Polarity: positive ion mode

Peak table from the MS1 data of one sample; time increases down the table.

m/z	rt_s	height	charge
141.985	828	4.3e1	-
113.968	829	1.6e1	-
302.974	829	1.5e1	-
154.969	829	1.1e1	-
473.325	830	1.4e1	-
243.878	831	4.8e1	-
184.982	832	5.8e1	-
385.267	832	2.8e1	-
140.997	832	4.6e1	-
165.989	833	1.8e1	-
186.973	833	4.4e1	-
142.996	833	1.4e1	-
417.214	834	4.7e1	-
100.016	834	2.4e1	-
491.141	834	1.4e1	-
143.962	835	5.7e1	-
141.959	835	3.1e1	-
256.910	837	1.6e1	-
435.225	837	1.3e1	-
186.980	838	3.9e1	-
241.882	838	1.6e1	-
158.961	838	1.6e1	-
417.218	840	3.3e1	-
110.022	840	1.8e1	-
145.955	840	1.9e1	-
113.019	841	4.1e1	-
140.956	841	1.2e1	-
142.992	841	2.1e1	-
184.983	842	6.7e1	-
243.880	842	4.6e1	-
110.024	843	2.2e1	-
115.970	843	3.1e1	-
494.144	843	1.7e1	-
466.414	843	1.1e1	-
485.084	844	6.5e1	-
143.959	844	5.7e1	-
486.080	844	3.4e1	-
463.103	844	1.3e1	-
245.217	844	2.0e1	-
417.211	845	2.0e1	-
182.964	847	3.4e1	-
374.289	848	7.5e1	-
332.123	848	3.0e1	-
309.089	848	2.5e1	-
195.135	848	1.6e1	-
235.165	848	2.4e1	-
281.224	848	2.3e1	-
261.214	849	6.6e1	-
610.317	849	2.7e1	-
225.035	849	1.6e1	-
333.132	849	5.3e1	-
184.987	849	4.6e1	-
123.119	849	1.5e1	-
243.882	850	4.3e1	-
223.984	851	2.0e1	-
113.971	851	1.4e1	-
165.986	851	1.3e1	-
728.440	853	5.9e1	-
141.000	853	3.9e1	-
735.396	853	3.8e1	-
571.427	853	1.8e1	-
384.173	853	7.3e1	2
271.078	853	3.7e1	-
813.327	853	3.2e1	1
115.966	853	3.0e1	-
739.363	853	2.0e1	-
498.284	854	3.0e1	-
101.076	854	2.4e1	-
622.581	854	1.1e1	-
550.369	855	3.6e1	-
713.432	855	1.6e1	-
137.970	855	1.2e1	-
433.215	856	2.9e1	-
385.166	856	2.7e1	-
165.993	856	1.9e1	-
478.412	856	1.4e1	-
184.983	857	7.2e1	-
337.263	857	3.3e1	-
355.263	857	2.6e1	-
693.402	857	2.0e1	-
617.373	858	5.0e1	-
599.367	858	4.2e1	-
600.364	858	3.3e1	-
263.227	858	3.3e1	-
633.368	858	5.8e1	1
539.154	858	2.5e1	-
448.232	859	1.8e1	-
244.886	859	1.4e1	-
496.447	859	1.2e1	-
184.985	859	6.9e1	-
140.997	860	4.5e1	-
243.880	861	5.0e1	-
606.558	861	1.6e1	-
100.014	861	1.5e1	-
562.513	861	1.3e1	-
256.904	862	1.3e1	-
534.460	862	1.1e1	-
112.520	862	3.8e1	-
539.144	863	5.9e1	-
312.250	863	1.5e1	-
